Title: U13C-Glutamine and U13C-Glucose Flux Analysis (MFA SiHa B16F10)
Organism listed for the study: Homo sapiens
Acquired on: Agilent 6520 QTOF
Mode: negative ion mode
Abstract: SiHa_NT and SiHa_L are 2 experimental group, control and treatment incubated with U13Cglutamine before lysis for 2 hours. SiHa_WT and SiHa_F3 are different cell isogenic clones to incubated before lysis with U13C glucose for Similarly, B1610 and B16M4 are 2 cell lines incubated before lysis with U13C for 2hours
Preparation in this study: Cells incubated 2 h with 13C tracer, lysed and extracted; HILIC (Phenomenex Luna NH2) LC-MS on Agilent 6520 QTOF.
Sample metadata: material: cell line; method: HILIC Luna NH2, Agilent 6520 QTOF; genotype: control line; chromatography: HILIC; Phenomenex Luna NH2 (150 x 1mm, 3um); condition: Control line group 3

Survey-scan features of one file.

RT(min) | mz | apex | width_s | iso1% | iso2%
20.27 | 744.079 | 1.5e3 | 10 | - | -
20.27 | 250.872 | 1.3e3 | 9 | - | -
20.27 | 271.097 | 1.2e3 | 13 | - | -
20.27 | 211.915 | 1.2e3 | 10 | - | -
20.28 | 270.930 | 3.4e3 | 48 | - | -
20.28 | 177.039 | 1.6e3 | 13 | - | -
20.30 | 503.958 | 2.3e3 | 21 | - | -
20.32 | 541.915 | 1.8e3 | 22 | - | -
20.32 | 271.099 | 1.1e3 | 22 | - | -
20.33 | 402.011 | 3.6e3 | 22 | - | -
20.33 | 176.925 | 2.4e3 | 76 | - | -
20.33 | 368.803 | 1.1e3 | 22 | - | -
20.33 | 395.863 | 1.0e3 | 6 | - | -
20.35 | 214.914 | 2.9e3 | 31 | - | -
20.35 | 251.964 | 1.1e3 | 10 | - | -
20.35 | 563.890 | 1.1e3 | 7 | - | -
20.37 | 276.872 | 1.4e3 | 10 | - | -
20.38 | 558.873 | 2.8e3 | 25 | 20 | 28
20.38 | 403.999 | 1.2e3 | 30 | - | -
20.40 | 525.935 | 3.2e3 | 29 | - | -
20.40 | 486.985 | 1.9e3 | 28 | - | -
20.40 | 322.046 | 1.4e3 | 22 | - | -
20.40 | 410.019 | 1.1e3 | 27 | - | -
20.42 | 192.950 | 2.4e3 | 30 | - | -
20.43 | 542.899 | 3.4e3 | 27 | - | -
20.43 | 489.985 | 2.8e3 | 23 | 48 | -
20.43 | 176.980 | 2.5e3 | 52 | - | -
20.43 | 509.965 | 1.8e3 | 11 | - | -
20.45 | 323.029 | 2.6e3 | 27 | - | -
20.45 | 526.932 | 2.1e3 | 25 | - | -
20.45 | 440.950 | 1.8e3 | 18 | - | -
20.45 | 580.861 | 1.3e3 | 23 | - | -
20.45 | 353.858 | 1.2e3 | 23 | - | -
20.45 | 251.959 | 1.2e3 | 7 | - | -
20.45 | 523.932 | 1.0e3 | 24 | - | -
20.47 | 276.876 | 1.9e3 | 7 | - | -
20.47 | 195.031 | 1.7e3 | 59 | - | -
20.47 | 424.976 | 1.7e3 | 28 | - | -
20.47 | 524.935 | 1.2e3 | 25 | - | -
20.47 | 409.014 | 1.1e3 | 14 | - | -
20.47 | 476.839 | 1.0e3 | 17 | - | -
20.48 | 522.919 | 1.5e3 | 23 | - | -
20.48 | 328.051 | 1.4e3 | 16 | - | -
20.48 | 485.977 | 1.2e3 | 28 | - | -
20.50 | 158.927 | 2.6e3 | 31 | - | -
20.50 | 509.975 | 1.6e3 | 8 | - | -
20.50 | 505.459 | 1.0e3 | 21 | - | -
20.52 | 484.970 | 1.8e3 | 22 | - | -
20.52 | 503.967 | 1.5e3 | 8 | - | -
20.53 | 547.937 | 2.0e3 | 24 | - | -
20.53 | 249.019 | 1.4e3 | 16 | - | -
20.53 | 318.886 | 1.2e3 | 44 | - | -
20.53 | 356.848 | 1.2e3 | 23 | - | -
20.53 | 216.913 | 1.1e3 | 36 | - | -
20.55 | 956.975 | 1.3e3 | 49 | - | -
20.55 | 347.061 | 1.3e3 | 12 | - | -
20.55 | 382.549 | 1.2e3 | 11 | - | -
20.57 | 288.908 | 1.6e3 | 8 | - | -
20.58 | 448.001 | 3.6e3 | 31 | - | -
20.58 | 273.883 | 2.4e3 | 257 | - | -
20.58 | 587.961 | 2.2e3 | 30 | - | -
20.58 | 739.879 | 1.2e3 | 27 | - | -
20.60 | 408.012 | 3.2e3 | 30 | 23 | -
20.60 | 270.931 | 2.8e3 | 12 | - | -
20.60 | 508.994 | 2.0e3 | 25 | - | -
20.60 | 603.901 | 1.9e3 | 21 | - | -
20.60 | 583.902 | 1.6e3 | 23 | - | -
20.60 | 414.863 | 1.6e3 | 24 | - | -
20.60 | 463.976 | 1.4e3 | 31 | - | -
20.60 | 475.304 | 1.1e3 | 62 | - | -
20.60 | 645.917 | 1.0e3 | 29 | - | -
20.62 | 176.043 | 1.7e3 | 10 | - | -
20.62 | 440.946 | 1.5e3 | 14 | - | -
20.62 | 351.073 | 1.4e3 | 32 | - | -
20.62 | 196.990 | 1.2e3 | 15 | - | -
20.62 | 350.457 | 1.1e3 | 27 | - | -
20.63 | 430.832 | 1.8e3 | 29 | 33 | -
20.63 | 516.969 | 1.6e3 | 22 | - | -
20.63 | 272.088 | 1.6e3 | 18 | - | -
20.63 | 436.970 | 1.4e3 | 15 | - | -
20.63 | 567.921 | 1.3e3 | 28 | 38 | -
20.63 | 263.999 | 1.3e3 | 23 | - | -
20.63 | 372.867 | 1.2e3 | 31 | - | -
20.63 | 288.906 | 1.2e3 | 6 | - | -
20.65 | 549.947 | 2.9e3 | 33 | 37 | -
20.65 | 410.565 | 2.4e3 | 20 | - | -
20.65 | 566.926 | 1.6e3 | 30 | - | -
20.65 | 586.917 | 1.2e3 | 27 | - | -
20.65 | 364.886 | 1.2e3 | 21 | - | -
20.67 | 263.475 | 3.4e3 | 26 | - | -
20.67 | 431.038 | 2.8e3 | 27 | - | -
20.67 | 532.982 | 2.2e3 | 32 | 26 | -
20.67 | 392.902 | 2.1e3 | 31 | - | -
20.67 | 509.986 | 1.5e3 | 8 | - | -
20.67 | 411.060 | 1.2e3 | 8 | - | -
20.67 | 623.941 | 1.2e3 | 21 | - | -
20.67 | 663.899 | 1.1e3 | 21 | 46 | -
20.68 | 661.901 | 2.4e3 | 33 | - | -
20.68 | 312.986 | 1.6e3 | 35 | - | -
20.68 | 663.893 | 1.1e3 | 22 | 45 | -
